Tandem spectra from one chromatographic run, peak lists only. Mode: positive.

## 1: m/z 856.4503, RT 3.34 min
| m/z | rel. int. |
|---|---|
| 628.3037 | 100 |
| 856.4501 | 99 |
| 229.1522 | 63 |
| 610.2925 | 47 |
| 629.3056 | 43 |
| 443.2245 | 36 |
| 415.2278 | 32 |
| 611.2920 | 30 |
| 600.3070 | 27 |
| 330.1438 | 20 |
| 517.2705 | 19 |
| 500.2419 | 18 |
| 414.2355 | 17 |
| 228.1328 | 15 |
| 501.2481 | 11 |
| 425.2126 | 11 |
| 186.0862 | 10 |
| 236.0899 | 10 |
| 444.2296 | 10 |
| 728.3956 | 10 |
| 357.2053 | 9 |
| 243.1119 | 9 |

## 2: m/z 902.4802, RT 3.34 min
| m/z | rel. int. |
|---|---|
| 599.3382 | 100 |
| 304.1506 | 57 |
| 375.1838 | 39 |
| 902.4734 | 36 |
| 415.2190 | 35 |
| 528.3007 | 35 |
| 486.2574 | 30 |
| 600.3472 | 29 |
| 581.3261 | 26 |
| 279.1689 | 21 |
| 397.2086 | 17 |
| 229.1524 | 16 |
| 510.2839 | 15 |
| 120.0814 | 13 |
| 468.2514 | 13 |
| 571.3418 | 13 |
| 416.2173 | 12 |
| 357.2101 | 12 |
| 488.2680 | 12 |
| 487.2524 | 12 |
| 286.1713 | 12 |
| 357.1703 | 11 |

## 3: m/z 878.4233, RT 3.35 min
| m/z | rel. int. |
|---|---|
| 878.4245 | 100 |
| 431.2089 | 83 |
| 876.5067 | 37 |
| 448.2149 | 21 |
| 545.2579 | 18 |
| 876.4588 | 17 |
| 413.2023 | 17 |
| 432.2082 | 17 |
| 219.1318 | 13 |
| 213.0896 | 13 |
| 528.2531 | 12 |
| 229.1527 | 12 |
| 875.5131 | 12 |
| 257.1257 | 11 |
| 449.2174 | 10 |
| 383.2207 | 10 |
| 860.4056 | 10 |
| 211.1452 | 10 |
| 244.0905 | 9 |
| 330.1645 | 9 |
| 314.1646 | 9 |
| 403.1953 | 9 |

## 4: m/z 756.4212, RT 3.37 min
| m/z | rel. int. |
|---|---|
| 272.1611 | 100 |
| 467.2622 | 84 |
| 217.1182 | 44 |
| 215.1373 | 37 |
| 485.2694 | 36 |
| 129.1029 | 30 |
| 229.1540 | 29 |
| 457.2777 | 27 |
| 197.1287 | 26 |
| 354.1734 | 25 |
| 439.2579 | 23 |
| 486.2646 | 21 |
| 169.1363 | 21 |
| 230.1154 | 21 |
| 273.1645 | 20 |
| 200.1388 | 20 |
| 213.0851 | 20 |
| 756.4103 | 20 |
| 368.1971 | 20 |
| 468.2601 | 18 |
| 312.1867 | 18 |
| 136.0776 | 17 |

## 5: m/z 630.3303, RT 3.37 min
| m/z | rel. int. |
|---|---|
| 245.1126 | 100 |
| 229.1536 | 29 |
| 187.1081 | 25 |
| 229.1194 | 20 |
| 246.1146 | 20 |
| 228.1332 | 20 |
| 203.1013 | 15 |
| 201.1202 | 14 |
| 215.1358 | 14 |
| 244.1273 | 11 |
| 391.1932 | 9 |
| 185.1280 | 8 |
| 487.2655 | 8 |
| 157.1327 | 8 |
| 299.1693 | 7 |
| 230.1563 | 7 |
| 342.1334 | 7 |
| 376.1483 | 7 |
| 286.1716 | 7 |
| 302.1357 | 7 |
| 86.0997 | 7 |
| 300.1594 | 7 |

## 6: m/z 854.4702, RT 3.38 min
| m/z | rel. int. |
|---|---|
| 668.3707 | 100 |
| 555.2868 | 76 |
| 651.3454 | 52 |
| 538.2607 | 39 |
| 669.3687 | 34 |
| 854.4732 | 28 |
| 623.3505 | 21 |
| 556.2922 | 19 |
| 628.3043 | 16 |
| 640.3735 | 16 |
| 652.3423 | 14 |
| 670.3774 | 14 |
| 356.1918 | 13 |
| 442.2065 | 13 |
| 539.2665 | 12 |
| 229.1550 | 12 |
| 670.3383 | 12 |
| 425.1722 | 11 |
| 228.1313 | 10 |
| 187.1078 | 10 |
| 328.1617 | 10 |
| 517.2603 | 10 |

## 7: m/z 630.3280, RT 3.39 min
| m/z | rel. int. |
|---|---|
| 245.1115 | 100 |
| 187.1081 | 27 |
| 215.1380 | 25 |
| 229.1539 | 25 |
| 630.3268 | 17 |
| 203.1012 | 17 |
| 391.1972 | 16 |
| 228.1349 | 15 |
| 415.2157 | 13 |
| 263.1368 | 12 |
| 350.1683 | 12 |
| 201.1209 | 12 |
| 246.1181 | 11 |
| 217.1192 | 11 |
| 286.1730 | 10 |
| 376.1540 | 9 |
| 628.3243 | 9 |
| 371.1887 | 9 |
| 401.2009 | 9 |
| 272.1613 | 9 |
| 229.1150 | 8 |
| 243.1335 | 8 |

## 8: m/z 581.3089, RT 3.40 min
| m/z | rel. int. |
|---|---|
| 215.1395 | 100 |
| 243.1334 | 37 |
| 563.2795 | 37 |
| 201.1201 | 37 |
| 229.1190 | 33 |
| 326.1734 | 27 |
| 245.1120 | 27 |
| 197.1294 | 27 |
| 279.1310 | 26 |
| 397.2150 | 26 |
| 86.0982 | 25 |
| 229.1550 | 24 |
| 120.0817 | 23 |
| 173.0876 | 23 |
| 129.1034 | 22 |
| 143.1202 | 22 |
| 136.0744 | 22 |
| 173.1325 | 19 |
| 187.1064 | 17 |
| 147.0793 | 17 |
| 215.0982 | 17 |
| 187.0700 | 16 |

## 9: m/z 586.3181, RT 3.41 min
| m/z | rel. int. |
|---|---|
| 171.1503 | 100 |
| 229.1537 | 86 |
| 199.1439 | 78 |
| 314.1705 | 66 |
| 187.1083 | 38 |
| 357.1770 | 33 |
| 385.2039 | 29 |
| 215.1363 | 28 |
| 358.1956 | 27 |
| 201.1228 | 26 |
| 586.3132 | 24 |
| 129.1030 | 22 |
| 204.1348 | 21 |
| 315.1772 | 20 |
| 229.1164 | 20 |
| 228.1342 | 20 |
| 399.2283 | 20 |
| 319.1568 | 20 |
| 185.1653 | 20 |
| 356.1879 | 19 |
| 200.1458 | 19 |
| 86.0976 | 18 |

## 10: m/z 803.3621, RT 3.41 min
| m/z | rel. int. |
|---|---|
| 558.2481 | 100 |
| 801.4215 | 46 |
| 617.2917 | 29 |
| 559.2427 | 26 |
| 229.1532 | 25 |
| 545.2585 | 24 |
| 483.2180 | 23 |
| 800.4120 | 23 |
| 575.2099 | 20 |
| 674.3036 | 20 |
| 800.4577 | 17 |
| 787.3884 | 15 |
| 605.2742 | 15 |
| 527.2499 | 14 |
| 545.2274 | 13 |
| 384.1470 | 13 |
| 534.2448 | 12 |
| 656.2890 | 11 |
| 546.2462 | 11 |
| 201.1240 | 11 |
| 799.3748 | 11 |
| 403.1758 | 11 |

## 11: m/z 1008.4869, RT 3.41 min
| m/z | rel. int. |
|---|---|
| 730.3621 | 100 |
| 1008.4875 | 73 |
| 631.2933 | 33 |
| 601.3175 | 31 |
| 731.3712 | 31 |
| 408.1712 | 30 |
| 502.2555 | 26 |
| 503.2465 | 18 |
| 1005.5057 | 17 |
| 712.3688 | 17 |
| 279.1313 | 17 |
| 732.3790 | 14 |
| 1004.5298 | 14 |
| 1006.4597 | 13 |
| 390.1609 | 13 |
| 484.2488 | 13 |
| 602.3215 | 13 |
| 1006.5145 | 12 |
| 507.2463 | 12 |
| 159.0906 | 10 |
| 613.2843 | 10 |
| 546.3199 | 10 |

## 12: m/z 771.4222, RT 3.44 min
| m/z | rel. int. |
|---|---|
| 229.1539 | 100 |
| 543.2751 | 52 |
| 430.1943 | 34 |
| 771.4194 | 28 |
| 331.1234 | 19 |
| 227.1015 | 18 |
| 315.1650 | 18 |
| 187.1067 | 16 |
| 328.1881 | 14 |
| 566.3215 | 14 |
| 185.1655 | 14 |
| 431.2105 | 13 |
| 515.2773 | 13 |
| 228.1316 | 12 |
| 444.2055 | 12 |
| 263.1381 | 12 |
| 201.1226 | 11 |
| 215.1410 | 11 |
| 229.1202 | 11 |
| 211.1456 | 11 |
| 316.1426 | 10 |
| 183.1517 | 10 |

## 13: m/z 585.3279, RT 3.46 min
| m/z | rel. int. |
|---|---|
| 230.0762 | 100 |
| 300.1923 | 35 |
| 129.1015 | 27 |
| 343.1577 | 26 |
| 229.1544 | 23 |
| 315.1656 | 15 |
| 230.1516 | 15 |
| 428.2836 | 15 |
| 187.1071 | 14 |
| 242.1478 | 14 |
| 213.0500 | 13 |
| 344.1571 | 11 |
| 243.1346 | 11 |
| 298.1379 | 11 |
| 529.3361 | 10 |
| 86.0987 | 10 |
| 229.1185 | 10 |
| 201.1232 | 10 |
| 215.1369 | 10 |
| 471.2179 | 9 |
| 357.1777 | 9 |
| 199.1422 | 9 |

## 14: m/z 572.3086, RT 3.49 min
| m/z | rel. int. |
|---|---|
| 229.1546 | 100 |
| 203.1194 | 44 |
| 215.1388 | 43 |
| 358.1952 | 34 |
| 343.1964 | 33 |
| 231.1149 | 26 |
| 185.1633 | 23 |
| 201.1215 | 21 |
| 245.1119 | 21 |
| 242.1469 | 20 |
| 186.0880 | 18 |
| 570.3545 | 17 |
| 213.1595 | 17 |
| 243.1376 | 15 |
| 470.3268 | 13 |
| 86.0973 | 13 |
| 147.1119 | 13 |
| 326.1703 | 13 |
| 342.2019 | 12 |
| 200.1388 | 12 |
| 199.1778 | 12 |
| 187.1445 | 12 |

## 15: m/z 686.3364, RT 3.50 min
| m/z | rel. int. |
|---|---|
| 684.4272 | 100 |
| 466.3005 | 50 |
| 565.3693 | 49 |
| 686.3353 | 35 |
| 395.2639 | 29 |
| 229.1548 | 25 |
| 279.1310 | 23 |
| 282.1779 | 22 |
| 467.3041 | 15 |
| 566.3728 | 15 |
| 183.1498 | 14 |
| 211.1420 | 12 |
| 459.2092 | 11 |
| 442.1945 | 10 |
| 683.4048 | 10 |
| 86.0963 | 9 |
| 232.1351 | 9 |
| 272.1631 | 9 |
| 324.2254 | 8 |
| 244.1324 | 8 |
| 215.1352 | 8 |
| 243.1342 | 8 |

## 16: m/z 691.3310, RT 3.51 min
| m/z | rel. int. |
|---|---|
| 326.2063 | 100 |
| 229.1546 | 39 |
| 136.0766 | 28 |
| 327.2092 | 13 |
| 201.1226 | 13 |
| 366.1284 | 13 |
| 129.1036 | 12 |
| 215.1367 | 9 |
| 203.0647 | 9 |
| 463.1797 | 8 |
| 230.1572 | 8 |
| 199.1071 | 7 |
| 229.1158 | 7 |
| 227.1014 | 7 |
| 233.1306 | 7 |
| 404.1444 | 7 |
| 231.0930 | 7 |
| 211.1443 | 7 |
| 86.0984 | 6 |
| 464.1862 | 6 |
| 261.1268 | 6 |
| 300.1200 | 5 |

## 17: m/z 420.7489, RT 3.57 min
| m/z | rel. int. |
|---|---|
| 270.1929 | 100 |
| 120.0817 | 51 |
| 233.1128 | 33 |
| 187.1078 | 33 |
| 225.1689 | 28 |
| 242.1969 | 27 |
| 183.1488 | 26 |
| 110.0722 | 19 |
| 159.0907 | 19 |
| 86.0976 | 19 |
| 129.1028 | 19 |
| 147.1137 | 18 |
| 101.0714 | 18 |
| 84.0457 | 18 |
| 211.1419 | 18 |
| 157.1119 | 17 |
| 118.0873 | 16 |
| 215.1362 | 16 |
| 173.0883 | 15 |
| 156.0744 | 14 |
| 271.1937 | 14 |
| 185.0958 | 12 |

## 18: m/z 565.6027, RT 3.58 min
| m/z | rel. int. |
|---|---|
| 129.1033 | 100 |
| 229.1537 | 67 |
| 120.0826 | 60 |
| 285.1558 | 55 |
| 244.1294 | 54 |
| 201.1235 | 44 |
| 215.1376 | 43 |
| 226.1172 | 43 |
| 86.0972 | 40 |
| 272.1595 | 38 |
| 277.1179 | 35 |
| 430.2267 | 35 |
| 197.1282 | 33 |
| 171.1118 | 31 |
| 217.1191 | 30 |
| 229.1149 | 28 |
| 185.1658 | 28 |
| 213.0839 | 28 |
| 441.2637 | 28 |
| 136.0769 | 27 |
| 261.1561 | 27 |
| 187.1433 | 27 |

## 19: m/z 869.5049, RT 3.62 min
| m/z | rel. int. |
|---|---|
| 598.3535 | 100 |
| 580.3464 | 86 |
| 869.5089 | 71 |
| 272.1576 | 53 |
| 570.3601 | 39 |
| 467.2607 | 36 |
| 485.2695 | 33 |
| 599.3588 | 27 |
| 581.3471 | 27 |
| 390.2138 | 22 |
| 628.3254 | 22 |
| 481.2724 | 18 |
| 371.2248 | 16 |
| 732.3690 | 16 |
| 645.3344 | 15 |
| 552.3480 | 14 |
| 418.2077 | 14 |
| 319.1390 | 13 |
| 156.0768 | 12 |
| 571.3607 | 12 |
| 368.1927 | 11 |
| 285.1481 | 11 |

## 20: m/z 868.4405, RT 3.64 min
| m/z | rel. int. |
|---|---|
| 598.3534 | 100 |
| 868.4508 | 68 |
| 589.2960 | 56 |
| 866.4488 | 45 |
| 580.3511 | 36 |
| 645.3362 | 36 |
| 229.1553 | 30 |
| 599.3618 | 28 |
| 628.3203 | 28 |
| 668.3749 | 27 |
| 865.4610 | 24 |
| 310.1793 | 23 |
| 570.3547 | 23 |
| 683.3693 | 23 |
| 865.9367 | 23 |
| 571.2845 | 21 |
| 409.2407 | 20 |
| 590.3159 | 20 |
| 732.3723 | 19 |
| 318.1791 | 19 |
| 864.4201 | 19 |
| 187.1082 | 19 |

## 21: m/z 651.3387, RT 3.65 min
| m/z | rel. int. |
|---|---|
| 651.3430 | 100 |
| 229.1537 | 47 |
| 187.1057 | 45 |
| 373.1481 | 45 |
| 357.2101 | 38 |
| 364.1472 | 36 |
| 171.1115 | 36 |
| 215.1363 | 36 |
| 258.1450 | 35 |
| 279.1332 | 34 |
| 649.3425 | 33 |
| 201.1225 | 33 |
| 173.0922 | 30 |
| 86.0977 | 28 |
| 245.1081 | 27 |
| 147.0785 | 25 |
| 120.0814 | 25 |
| 136.0745 | 23 |
| 649.3004 | 23 |
| 235.1036 | 23 |
| 203.0993 | 23 |
| 486.2565 | 23 |

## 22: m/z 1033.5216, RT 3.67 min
| m/z | rel. int. |
|---|---|
| 435.1897 | 100 |
| 599.3394 | 95 |
| 1033.5266 | 44 |
| 506.2249 | 36 |
| 600.3396 | 29 |
| 528.2999 | 24 |
| 436.1887 | 21 |
| 486.2560 | 18 |
| 581.3292 | 13 |
| 510.2901 | 10 |
| 415.2172 | 10 |
| 437.1914 | 10 |
| 582.3275 | 8 |
| 601.3356 | 8 |
| 507.2361 | 8 |
| 571.3383 | 7 |
| 468.2399 | 7 |
| 619.3129 | 7 |
| 286.1351 | 6 |
| 529.3000 | 6 |
| 417.1778 | 5 |
| 783.4217 | 4 |

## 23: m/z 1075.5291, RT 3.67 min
| m/z | rel. int. |
|---|---|
| 1075.5347 | 100 |
| 797.3945 | 63 |
| 576.2666 | 30 |
| 798.4052 | 17 |
| 577.2668 | 9 |
| 668.3436 | 9 |
| 229.1533 | 9 |
| 1073.5527 | 9 |
| 691.2947 | 8 |
| 799.3944 | 7 |
| 500.2668 | 7 |
| 286.1716 | 6 |
| 411.2154 | 5 |
| 201.1237 | 5 |
| 413.1655 | 5 |
| 341.1743 | 4 |
| 279.1353 | 4 |
| 358.1953 | 4 |
| 638.3525 | 4 |
| 587.3716 | 4 |
| 518.2691 | 4 |
| 614.3010 | 4 |

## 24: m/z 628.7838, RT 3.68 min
| m/z | rel. int. |
|---|---|
| 216.0969 | 100 |
| 522.2731 | 40 |
| 105.0670 | 25 |
| 181.0608 | 18 |
| 345.1416 | 18 |
| 278.1522 | 16 |
| 523.2786 | 16 |
| 199.0718 | 15 |
| 147.1136 | 13 |
| 188.1023 | 12 |
| 229.1524 | 12 |
| 217.1021 | 9 |
| 129.1017 | 8 |
| 245.1185 | 8 |
| 120.0818 | 8 |
| 628.7910 | 6 |
| 425.2183 | 6 |
| 524.2782 | 6 |
| 136.0749 | 6 |
| 198.0840 | 5 |
| 284.1909 | 5 |
| 201.1222 | 5 |

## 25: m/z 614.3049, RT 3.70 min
| m/z | rel. int. |
|---|---|
| 251.1011 | 100 |
| 614.3006 | 95 |
| 229.1543 | 66 |
| 211.1430 | 65 |
| 229.1164 | 61 |
| 201.1231 | 54 |
| 183.1494 | 48 |
| 279.0942 | 34 |
| 474.7612 | 33 |
| 387.1866 | 29 |
| 502.2679 | 28 |
| 227.1767 | 25 |
| 247.1095 | 25 |
| 376.1511 | 23 |
| 228.1335 | 23 |
| 244.1307 | 22 |
| 216.1378 | 20 |
| 213.1581 | 20 |
| 86.0976 | 20 |
| 187.1054 | 20 |
| 215.1404 | 20 |
| 428.2535 | 19 |

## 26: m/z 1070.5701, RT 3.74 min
| m/z | rel. int. |
|---|---|
| 1070.5776 | 100 |
| 951.5122 | 17 |
| 838.4246 | 13 |
| 725.3582 | 10 |
| 509.2856 | 9 |
| 840.4454 | 8 |
| 952.5303 | 8 |
| 138.0556 | 8 |
| 1068.5312 | 7 |
| 1067.5411 | 7 |
| 260.1606 | 7 |
| 261.0889 | 7 |
| 596.3078 | 7 |
| 620.3546 | 7 |
| 663.3560 | 6 |
| 501.2409 | 6 |
| 512.2922 | 6 |
| 718.2993 | 6 |
| 839.4175 | 6 |
| 1066.5206 | 6 |
| 367.1321 | 6 |
| 912.4902 | 6 |

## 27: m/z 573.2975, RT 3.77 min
| m/z | rel. int. |
|---|---|
| 302.1470 | 100 |
| 215.1402 | 49 |
| 229.1527 | 47 |
| 201.1225 | 37 |
| 243.1325 | 35 |
| 346.0841 | 34 |
| 203.1031 | 32 |
| 357.2122 | 31 |
| 263.1368 | 28 |
| 129.1033 | 27 |
| 213.1590 | 27 |
| 358.2031 | 27 |
| 342.1982 | 23 |
| 330.1645 | 23 |
| 185.1286 | 23 |
| 229.1189 | 21 |
| 189.1242 | 20 |
| 227.1749 | 20 |
| 187.1071 | 19 |
| 344.1432 | 19 |
| 389.1754 | 19 |
| 230.1598 | 19 |

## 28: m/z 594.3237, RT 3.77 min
| m/z | rel. int. |
|---|---|
| 217.1370 | 100 |
| 229.1536 | 94 |
| 263.1382 | 84 |
| 201.1242 | 52 |
| 120.0796 | 37 |
| 187.1389 | 37 |
| 245.1280 | 34 |
| 243.1362 | 31 |
| 169.1345 | 31 |
| 173.0898 | 30 |
| 214.1200 | 30 |
| 173.1273 | 29 |
| 216.0973 | 29 |
| 185.1685 | 29 |
| 217.0905 | 28 |
| 215.1358 | 28 |
| 272.1742 | 28 |
| 213.1555 | 27 |
| 129.1055 | 27 |
| 201.0851 | 27 |
| 187.1099 | 27 |
| 292.1292 | 26 |

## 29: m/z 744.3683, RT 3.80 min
| m/z | rel. int. |
|---|---|
| 529.2807 | 100 |
| 247.1096 | 69 |
| 402.1634 | 36 |
| 530.2828 | 33 |
| 515.2458 | 29 |
| 283.1740 | 21 |
| 614.3183 | 16 |
| 553.2979 | 15 |
| 229.1530 | 15 |
| 742.4065 | 14 |
| 516.2446 | 13 |
| 331.1245 | 13 |
| 217.1192 | 13 |
| 459.2448 | 11 |
| 628.3409 | 11 |
| 531.2851 | 10 |
| 384.1472 | 10 |
| 263.1365 | 9 |
| 260.0837 | 9 |
| 358.2034 | 8 |
| 460.2428 | 8 |
| 199.1812 | 8 |

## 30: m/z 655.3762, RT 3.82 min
| m/z | rel. int. |
|---|---|
| 471.2543 | 100 |
| 147.0768 | 67 |
| 212.1022 | 33 |
| 260.1597 | 33 |
| 325.1859 | 27 |
| 130.0515 | 24 |
| 472.2592 | 23 |
| 584.3380 | 21 |
| 201.1220 | 19 |
| 296.1945 | 17 |
| 454.2247 | 17 |
| 513.3036 | 14 |
| 385.2444 | 13 |
| 86.0992 | 11 |
| 229.1545 | 11 |
| 129.1034 | 9 |
| 215.1389 | 8 |
| 297.1900 | 8 |
| 314.2012 | 7 |
| 585.3481 | 7 |
| 344.1750 | 7 |
| 229.1190 | 6 |

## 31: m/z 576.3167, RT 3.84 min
| m/z | rel. int. |
|---|---|
| 201.1238 | 100 |
| 279.1341 | 65 |
| 211.1387 | 61 |
| 183.1497 | 51 |
| 263.1396 | 50 |
| 326.1714 | 48 |
| 229.1534 | 44 |
| 215.1393 | 40 |
| 243.1350 | 39 |
| 229.1160 | 38 |
| 120.0821 | 36 |
| 203.1016 | 30 |
| 261.1586 | 30 |
| 136.0783 | 27 |
| 187.1082 | 23 |
| 227.1735 | 23 |
| 157.1315 | 22 |
| 129.1015 | 22 |
| 159.0929 | 21 |
| 312.1873 | 20 |
| 201.0858 | 20 |
| 245.1296 | 20 |

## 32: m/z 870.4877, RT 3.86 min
| m/z | rel. int. |
|---|---|
| 585.3214 | 100 |
| 486.2549 | 88 |
| 286.1741 | 78 |
| 586.3258 | 34 |
| 870.4858 | 29 |
| 468.2383 | 26 |
| 567.3082 | 25 |
| 385.2415 | 20 |
| 487.2584 | 18 |
| 415.2167 | 13 |
| 557.3271 | 12 |
| 458.2637 | 10 |
| 587.3262 | 10 |
| 287.1793 | 10 |
| 211.1418 | 9 |
| 469.2451 | 9 |
| 500.2370 | 9 |
| 300.1888 | 8 |
| 613.3179 | 7 |
| 459.2569 | 7 |
| 373.1641 | 7 |
| 472.2359 | 6 |

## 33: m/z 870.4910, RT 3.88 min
| m/z | rel. int. |
|---|---|
| 585.3213 | 100 |
| 286.1743 | 53 |
| 486.2522 | 45 |
| 468.2464 | 24 |
| 586.3210 | 22 |
| 870.4946 | 18 |
| 385.2400 | 15 |
| 487.2544 | 15 |
| 613.3168 | 13 |
| 557.3266 | 13 |
| 567.3111 | 13 |
| 500.2354 | 13 |
| 286.1420 | 11 |
| 287.1706 | 11 |
| 385.2060 | 10 |
| 429.1970 | 10 |
| 211.1429 | 9 |
| 458.2588 | 9 |
| 397.2095 | 9 |
| 469.2430 | 8 |
| 415.2182 | 8 |
| 147.0763 | 8 |

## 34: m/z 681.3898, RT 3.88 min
| m/z | rel. int. |
|---|---|
| 485.2698 | 100 |
| 147.0739 | 72 |
| 260.1569 | 52 |
| 316.1817 | 51 |
| 229.1526 | 46 |
| 535.3221 | 39 |
| 120.0810 | 35 |
| 486.2592 | 33 |
| 243.1323 | 32 |
| 203.1031 | 27 |
| 230.1131 | 26 |
| 263.1367 | 25 |
| 201.1231 | 23 |
| 226.1141 | 22 |
| 185.0910 | 22 |
| 247.1086 | 22 |
| 247.1254 | 21 |
| 286.1351 | 20 |
| 679.3377 | 20 |
| 465.2108 | 20 |
| 129.1062 | 19 |
| 217.1128 | 19 |

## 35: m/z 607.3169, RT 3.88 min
| m/z | rel. int. |
|---|---|
| 244.1270 | 100 |
| 279.1315 | 43 |
| 334.1380 | 30 |
| 215.1396 | 27 |
| 229.1515 | 25 |
| 120.0796 | 20 |
| 263.1362 | 19 |
| 228.1346 | 19 |
| 317.1113 | 17 |
| 229.1167 | 17 |
| 243.1312 | 15 |
| 136.0747 | 15 |
| 364.1832 | 14 |
| 188.0696 | 14 |
| 274.1179 | 14 |
| 280.1334 | 14 |
| 159.0892 | 14 |
| 213.1551 | 14 |
| 187.1054 | 14 |
| 201.1206 | 14 |
| 230.1528 | 13 |
| 227.1713 | 12 |

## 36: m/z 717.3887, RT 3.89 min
| m/z | rel. int. |
|---|---|
| 299.1695 | 100 |
| 215.1403 | 65 |
| 286.1349 | 62 |
| 201.1224 | 62 |
| 270.1784 | 60 |
| 272.1588 | 57 |
| 86.0974 | 49 |
| 171.1101 | 48 |
| 197.1294 | 47 |
| 229.1140 | 46 |
| 397.2433 | 45 |
| 263.1361 | 45 |
| 242.1482 | 45 |
| 110.0717 | 44 |
| 245.1291 | 43 |
| 120.0825 | 43 |
| 371.2177 | 42 |
| 187.1134 | 41 |
| 187.0713 | 40 |
| 101.0723 | 40 |
| 300.1578 | 39 |
| 243.1339 | 38 |

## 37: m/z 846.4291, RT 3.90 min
| m/z | rel. int. |
|---|---|
| 244.1288 | 100 |
| 245.1309 | 16 |
| 846.4352 | 11 |
| 844.4109 | 5 |
| 843.4288 | 4 |
| 357.2111 | 4 |
| 843.5045 | 4 |
| 844.4717 | 3 |
| 215.1369 | 2 |
| 229.1495 | 2 |
| 249.1046 | 2 |

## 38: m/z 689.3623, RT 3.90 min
| m/z | rel. int. |
|---|---|
| 557.2928 | 100 |
| 229.1541 | 85 |
| 444.2076 | 61 |
| 228.1330 | 55 |
| 539.2805 | 52 |
| 343.1586 | 51 |
| 215.1388 | 50 |
| 247.1098 | 41 |
| 279.1374 | 39 |
| 426.1993 | 39 |
| 230.0747 | 35 |
| 187.1082 | 33 |
| 244.1305 | 32 |
| 229.1181 | 31 |
| 558.2986 | 30 |
| 330.1672 | 30 |
| 529.2847 | 29 |
| 316.1473 | 28 |
| 200.1350 | 28 |
| 344.1576 | 27 |
| 686.4138 | 26 |
| 261.1523 | 26 |

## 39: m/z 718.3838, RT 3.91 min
| m/z | rel. int. |
|---|---|
| 270.1801 | 100 |
| 286.1384 | 97 |
| 229.1190 | 72 |
| 371.2286 | 67 |
| 171.1121 | 66 |
| 456.2480 | 55 |
| 187.1063 | 50 |
| 399.2165 | 47 |
| 187.0721 | 47 |
| 569.3250 | 45 |
| 300.1544 | 44 |
| 263.1420 | 43 |
| 472.2773 | 42 |
| 215.1371 | 42 |
| 272.1638 | 35 |
| 129.1039 | 33 |
| 86.0985 | 32 |
| 470.2674 | 31 |
| 159.0941 | 31 |
| 183.1494 | 30 |
| 150.0577 | 29 |
| 242.1488 | 27 |

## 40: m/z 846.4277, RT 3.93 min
| m/z | rel. int. |
|---|---|
| 244.1286 | 100 |
| 846.4388 | 28 |
| 245.1311 | 15 |
| 728.3844 | 14 |
| 615.2977 | 11 |
| 844.4624 | 11 |
| 387.1865 | 8 |
| 357.2149 | 8 |
| 844.4056 | 8 |
| 461.2661 | 8 |
| 729.3792 | 7 |
| 844.5171 | 6 |
| 597.2839 | 6 |
| 500.2744 | 6 |
| 843.9597 | 6 |
| 843.4448 | 5 |
| 599.3487 | 5 |
| 710.3870 | 4 |
| 470.2499 | 4 |
| 320.1685 | 4 |
| 529.2554 | 4 |
| 701.3746 | 4 |

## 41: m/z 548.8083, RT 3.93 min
| m/z | rel. int. |
|---|---|
| 263.1387 | 100 |
| 229.1539 | 26 |
| 86.0985 | 16 |
| 264.1396 | 14 |
| 215.1382 | 11 |
| 201.1270 | 11 |
| 324.1622 | 10 |
| 230.1560 | 9 |
| 120.0805 | 9 |
| 159.0909 | 9 |
| 494.2793 | 8 |
| 478.2676 | 7 |
| 460.2491 | 7 |
| 173.1291 | 7 |
| 136.0780 | 7 |
| 245.1854 | 7 |
| 199.1770 | 6 |
| 217.1370 | 6 |
| 187.1070 | 6 |
| 166.0878 | 6 |
| 227.1849 | 6 |
| 300.1577 | 6 |

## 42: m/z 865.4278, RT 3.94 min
| m/z | rel. int. |
|---|---|
| 300.1533 | 100 |
| 528.2648 | 47 |
| 562.2513 | 36 |
| 633.2850 | 33 |
| 675.3375 | 32 |
| 746.3732 | 29 |
| 865.4323 | 29 |
| 344.1452 | 28 |
| 334.1389 | 27 |
| 229.1165 | 23 |
| 385.2420 | 23 |
| 413.2359 | 21 |
| 263.1017 | 20 |
| 447.2209 | 20 |
| 510.2558 | 15 |
| 201.1219 | 15 |
| 529.2727 | 14 |
| 301.1559 | 13 |
| 415.1824 | 13 |
| 157.1322 | 12 |
| 563.2526 | 12 |
| 185.1292 | 12 |

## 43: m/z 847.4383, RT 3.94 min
| m/z | rel. int. |
|---|---|
| 847.4414 | 100 |
| 387.1861 | 57 |
| 615.2960 | 50 |
| 274.1019 | 42 |
| 244.1253 | 41 |
| 500.2653 | 37 |
| 728.3863 | 36 |
| 359.1926 | 34 |
| 461.2625 | 28 |
| 616.2967 | 23 |
| 342.1992 | 23 |
| 229.1154 | 22 |
| 233.1492 | 21 |
| 501.2815 | 20 |
| 342.2359 | 18 |
| 597.2889 | 18 |
| 482.2581 | 16 |
| 502.2095 | 15 |
| 472.2779 | 14 |
| 399.2231 | 13 |
| 369.1759 | 13 |
| 330.1635 | 12 |

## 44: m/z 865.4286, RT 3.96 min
| m/z | rel. int. |
|---|---|
| 300.1538 | 100 |
| 528.2648 | 39 |
| 562.2506 | 31 |
| 746.3730 | 28 |
| 334.1407 | 27 |
| 675.3292 | 27 |
| 865.4349 | 26 |
| 344.1424 | 26 |
| 633.2872 | 25 |
| 413.2357 | 20 |
| 385.2438 | 20 |
| 263.1017 | 19 |
| 185.1292 | 17 |
| 229.1188 | 15 |
| 447.2206 | 15 |
| 201.1220 | 14 |
| 301.1564 | 13 |
| 563.2509 | 13 |
| 405.1723 | 12 |
| 847.4139 | 12 |
| 634.2908 | 10 |
| 157.1324 | 10 |

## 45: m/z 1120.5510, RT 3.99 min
| m/z | rel. int. |
|---|---|
| 1120.5548 | 100 |
| 628.3331 | 94 |
| 629.3286 | 28 |
| 741.4257 | 16 |
| 229.1532 | 14 |
| 989.4626 | 14 |
| 398.1689 | 13 |
| 1117.6084 | 12 |
| 890.3912 | 11 |
| 742.4157 | 10 |
| 279.1323 | 9 |
| 138.0533 | 9 |
| 328.2261 | 9 |
| 739.3511 | 9 |
| 611.3046 | 8 |
| 892.3704 | 8 |
| 837.4222 | 8 |
| 270.1123 | 7 |
| 290.0883 | 7 |
| 892.4214 | 7 |
| 380.1423 | 7 |
| 371.2128 | 7 |

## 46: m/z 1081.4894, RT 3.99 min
| m/z | rel. int. |
|---|---|
| 1081.4874 | 100 |
| 556.3643 | 29 |
| 932.4443 | 21 |
| 407.1554 | 21 |
| 856.4197 | 20 |
| 803.4025 | 15 |
| 229.1544 | 15 |
| 675.3332 | 12 |
| 743.3357 | 12 |
| 187.1029 | 12 |
| 204.0834 | 11 |
| 1077.5508 | 11 |
| 229.1183 | 11 |
| 575.3173 | 10 |
| 899.4258 | 9 |
| 933.4226 | 9 |
| 934.4572 | 9 |
| 1057.0179 | 9 |
| 371.1874 | 8 |
| 612.2851 | 8 |
| 245.1086 | 8 |
| 582.2578 | 8 |

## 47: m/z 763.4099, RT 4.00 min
| m/z | rel. int. |
|---|---|
| 528.2676 | 100 |
| 413.2420 | 78 |
| 675.3351 | 78 |
| 300.1533 | 61 |
| 385.2439 | 45 |
| 562.2521 | 44 |
| 326.2049 | 30 |
| 529.2722 | 29 |
| 761.4041 | 29 |
| 676.3299 | 25 |
| 414.2378 | 23 |
| 510.2538 | 23 |
| 431.1977 | 22 |
| 760.4221 | 22 |
| 215.1413 | 22 |
| 352.1487 | 22 |
| 763.4172 | 21 |
| 647.3386 | 20 |
| 417.2139 | 19 |
| 203.0989 | 17 |
| 185.1284 | 16 |
| 301.1544 | 16 |

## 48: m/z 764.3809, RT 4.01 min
| m/z | rel. int. |
|---|---|
| 300.1534 | 100 |
| 201.1222 | 35 |
| 185.1283 | 32 |
| 229.1171 | 31 |
| 157.1342 | 23 |
| 344.1432 | 22 |
| 385.2454 | 21 |
| 528.2637 | 20 |
| 229.1524 | 19 |
| 237.1265 | 17 |
| 301.1602 | 16 |
| 562.2520 | 13 |
| 326.2062 | 13 |
| 263.1013 | 13 |
| 413.2438 | 12 |
| 334.1393 | 12 |
| 235.1063 | 11 |
| 415.1802 | 11 |
| 169.1330 | 11 |
| 529.2666 | 10 |
| 764.3820 | 9 |
| 86.0994 | 9 |

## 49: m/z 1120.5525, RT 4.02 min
| m/z | rel. int. |
|---|---|
| 1120.5541 | 100 |
| 628.3364 | 63 |
| 629.3300 | 38 |
| 890.3938 | 17 |
| 630.3389 | 13 |
| 1118.5170 | 13 |
| 989.4433 | 12 |
| 891.4051 | 12 |
| 990.4740 | 11 |
| 741.4194 | 11 |
| 687.3937 | 11 |
| 229.1532 | 10 |
| 497.2372 | 10 |
| 1006.4677 | 10 |
| 493.2168 | 9 |
| 546.3074 | 9 |
| 227.1054 | 9 |
| 928.0020 | 9 |
| 1112.5181 | 9 |
| 409.2106 | 8 |
| 204.0874 | 8 |
| 929.9548 | 8 |

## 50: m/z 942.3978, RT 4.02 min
| m/z | rel. int. |
|---|---|
| 942.3981 | 100 |
| 643.2544 | 47 |
| 572.2189 | 36 |
| 756.3377 | 34 |
| 501.1796 | 30 |
| 855.4148 | 19 |
| 930.3096 | 18 |
| 644.2572 | 16 |
| 388.0983 | 16 |
| 716.3534 | 16 |
| 757.3443 | 15 |
| 573.2196 | 14 |
| 940.5098 | 13 |
| 940.5639 | 11 |
| 383.1954 | 11 |
| 473.1837 | 11 |
| 601.3347 | 10 |
| 856.4170 | 10 |
| 611.3307 | 9 |
| 502.1855 | 9 |
| 939.4555 | 8 |
| 216.1360 | 8 |

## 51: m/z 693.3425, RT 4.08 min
| m/z | rel. int. |
|---|---|
| 300.1534 | 100 |
| 185.1281 | 41 |
| 201.1236 | 39 |
| 157.1317 | 31 |
| 229.1151 | 23 |
| 344.1418 | 21 |
| 281.1102 | 17 |
| 242.1482 | 14 |
| 301.1546 | 14 |
| 284.1980 | 13 |
| 385.2455 | 12 |
| 120.0823 | 11 |
| 229.1538 | 10 |
| 389.2204 | 10 |
| 261.0919 | 9 |
| 86.0985 | 8 |
| 235.1028 | 7 |
| 175.0889 | 7 |
| 199.1763 | 6 |
| 306.1543 | 6 |
| 394.1936 | 6 |
| 263.1020 | 6 |

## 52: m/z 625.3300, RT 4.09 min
| m/z | rel. int. |
|---|---|
| 622.0290 | 100 |
| 623.0286 | 38 |
| 229.1566 | 12 |
| 129.1048 | 7 |
| 215.1359 | 6 |
| 229.1202 | 6 |
| 201.1258 | 6 |
| 187.1023 | 5 |
| 302.1470 | 5 |
| 263.0989 | 5 |
| 120.0823 | 5 |
| 110.0706 | 4 |
| 217.1342 | 4 |
| 214.1541 | 4 |
| 159.0864 | 4 |
| 187.1440 | 4 |
| 189.1189 | 3 |
| 235.1094 | 3 |
| 86.0943 | 3 |
| 230.1148 | 3 |
| 200.1361 | 3 |
| 104.0544 | 3 |

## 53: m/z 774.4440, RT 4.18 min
| m/z | rel. int. |
|---|---|
| 480.2763 | 100 |
| 462.2661 | 31 |
| 481.2809 | 30 |
| 516.2978 | 23 |
| 498.2867 | 20 |
| 463.2696 | 10 |
| 482.2766 | 9 |
| 517.2986 | 7 |
| 499.2910 | 6 |
| 355.2636 | 4 |
| 126.0215 | 4 |
| 337.2517 | 3 |
| 518.2967 | 3 |
| 464.2632 | 2 |
| 500.2837 | 2 |

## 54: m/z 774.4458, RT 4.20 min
| m/z | rel. int. |
|---|---|
| 480.2765 | 100 |
| 481.2792 | 34 |
| 462.2659 | 20 |
| 498.2883 | 15 |
| 516.2964 | 15 |
| 482.2776 | 10 |
| 463.2683 | 7 |
| 337.2505 | 4 |
| 517.3031 | 4 |
| 499.2906 | 4 |
| 126.0223 | 3 |

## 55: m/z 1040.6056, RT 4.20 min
| m/z | rel. int. |
|---|---|
| 480.2762 | 100 |
| 516.2987 | 63 |
| 1031.5945 | 49 |
| 1032.5963 | 29 |
| 481.2802 | 28 |
| 517.3035 | 19 |
| 1033.6024 | 18 |
| 538.2785 | 14 |
| 498.2881 | 14 |
| 533.3236 | 13 |
| 482.2805 | 11 |
| 462.2690 | 10 |
| 499.2932 | 7 |
| 518.2972 | 7 |
| 1034.5906 | 6 |
| 539.2889 | 5 |
| 526.3580 | 4 |
| 483.2791 | 4 |
| 514.2730 | 4 |
| 463.2606 | 3 |
| 1031.4854 | 3 |
| 534.3173 | 3 |

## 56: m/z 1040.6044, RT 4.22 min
| m/z | rel. int. |
|---|---|
| 480.2781 | 100 |
| 1031.5890 | 65 |
| 516.2971 | 43 |
| 1032.5989 | 37 |
| 481.2770 | 26 |
| 498.2831 | 21 |
| 1033.5964 | 17 |
| 538.2794 | 14 |
| 517.2990 | 13 |
| 533.3228 | 9 |
| 462.2632 | 8 |
| 518.2935 | 7 |
| 1034.6295 | 7 |
| 1034.5803 | 6 |
| 482.2756 | 5 |
| 499.2874 | 5 |
| 483.2802 | 5 |
| 539.2877 | 4 |
| 534.3242 | 4 |
| 355.2569 | 3 |
| 1035.5813 | 3 |
| 463.2614 | 2 |

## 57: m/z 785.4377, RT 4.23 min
| m/z | rel. int. |
|---|---|
| 480.2756 | 100 |
| 481.2806 | 34 |
| 538.2799 | 27 |
| 498.2850 | 24 |
| 516.2961 | 22 |
| 462.2664 | 19 |
| 482.2769 | 13 |
| 499.2901 | 10 |
| 517.2962 | 8 |
| 539.2864 | 6 |
| 518.3008 | 4 |
| 520.2746 | 4 |
| 540.2828 | 4 |
| 463.2665 | 4 |
| 533.3274 | 4 |
| 126.0210 | 3 |
| 483.2772 | 3 |
| 337.2524 | 3 |
| 355.2610 | 2 |
| 500.2805 | 2 |
| 521.2809 | 2 |

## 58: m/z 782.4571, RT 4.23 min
| m/z | rel. int. |
|---|---|
| 480.2764 | 100 |
| 481.2784 | 31 |
| 516.2975 | 26 |
| 498.2881 | 23 |
| 538.2798 | 22 |
| 462.2660 | 16 |
| 482.2809 | 10 |
| 463.2687 | 7 |
| 533.3263 | 7 |
| 499.2895 | 7 |
| 517.3060 | 6 |
| 539.2758 | 5 |
| 518.3002 | 3 |
| 355.2623 | 2 |
| 500.2858 | 2 |

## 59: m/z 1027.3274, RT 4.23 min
| m/z | rel. int. |
|---|---|
| 480.2767 | 100 |
| 516.2973 | 40 |
| 498.2876 | 28 |
| 481.2804 | 15 |
| 462.2692 | 7 |
| 517.3017 | 6 |
| 499.2938 | 4 |
| 279.1320 | 3 |
| 514.2822 | 2 |

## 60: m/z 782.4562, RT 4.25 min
| m/z | rel. int. |
|---|---|
| 480.2753 | 100 |
| 481.2789 | 29 |
| 498.2863 | 28 |
| 516.2993 | 27 |
| 538.2788 | 18 |
| 462.2664 | 17 |
| 499.2904 | 9 |
| 482.2720 | 8 |
| 533.3242 | 7 |
| 517.2960 | 7 |
| 539.2833 | 6 |
| 463.2713 | 6 |
| 500.2858 | 4 |
| 126.0194 | 2 |
| 483.2889 | 2 |
| 534.3407 | 2 |

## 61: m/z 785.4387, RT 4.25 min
| m/z | rel. int. |
|---|---|
| 480.2756 | 100 |
| 481.2795 | 39 |
| 498.2843 | 27 |
| 538.2791 | 26 |
| 516.2948 | 18 |
| 462.2660 | 18 |
| 499.2899 | 10 |
| 482.2756 | 10 |
| 463.2689 | 9 |
| 517.3007 | 6 |
| 539.2797 | 6 |
| 533.3249 | 6 |
| 520.2722 | 3 |
| 500.2944 | 3 |
| 355.2599 | 3 |
| 337.2557 | 3 |
| 126.0210 | 3 |
| 483.2786 | 2 |
| 540.2744 | 2 |

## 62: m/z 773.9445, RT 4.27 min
| m/z | rel. int. |
|---|---|
| 480.2751 | 100 |
| 481.2782 | 29 |
| 498.2851 | 22 |
| 462.2636 | 19 |
| 516.2954 | 10 |
| 482.2765 | 9 |
| 499.2881 | 6 |
| 463.2677 | 6 |
| 517.2979 | 3 |
| 126.0226 | 3 |
| 500.2887 | 2 |
| 337.2502 | 2 |

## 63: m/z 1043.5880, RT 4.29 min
| m/z | rel. int. |
|---|---|
| 480.2762 | 100 |
| 1031.5909 | 92 |
| 1032.5927 | 55 |
| 498.2849 | 40 |
| 481.2805 | 36 |
| 516.2980 | 28 |
| 538.2798 | 26 |
| 1033.5886 | 25 |
| 533.3212 | 15 |
| 499.2909 | 15 |
| 517.3038 | 12 |
| 462.2654 | 11 |
| 1034.5900 | 11 |
| 532.2944 | 11 |
| 514.2794 | 9 |
| 482.2787 | 9 |
| 539.2850 | 8 |
| 518.3107 | 5 |
| 500.2958 | 5 |
| 463.2708 | 4 |
| 496.2652 | 4 |
| 464.2657 | 3 |

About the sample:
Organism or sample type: Mus musculus
Mass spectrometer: maXis 4G
Study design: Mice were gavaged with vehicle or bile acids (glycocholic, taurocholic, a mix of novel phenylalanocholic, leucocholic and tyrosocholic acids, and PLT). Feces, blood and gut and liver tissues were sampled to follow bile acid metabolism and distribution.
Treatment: glycocholic acid gavage
Material: duodenum
Extract: methanol-water (7:3)
Dataset: Bile acids gavage experiment
Keywords: bile acids, mice
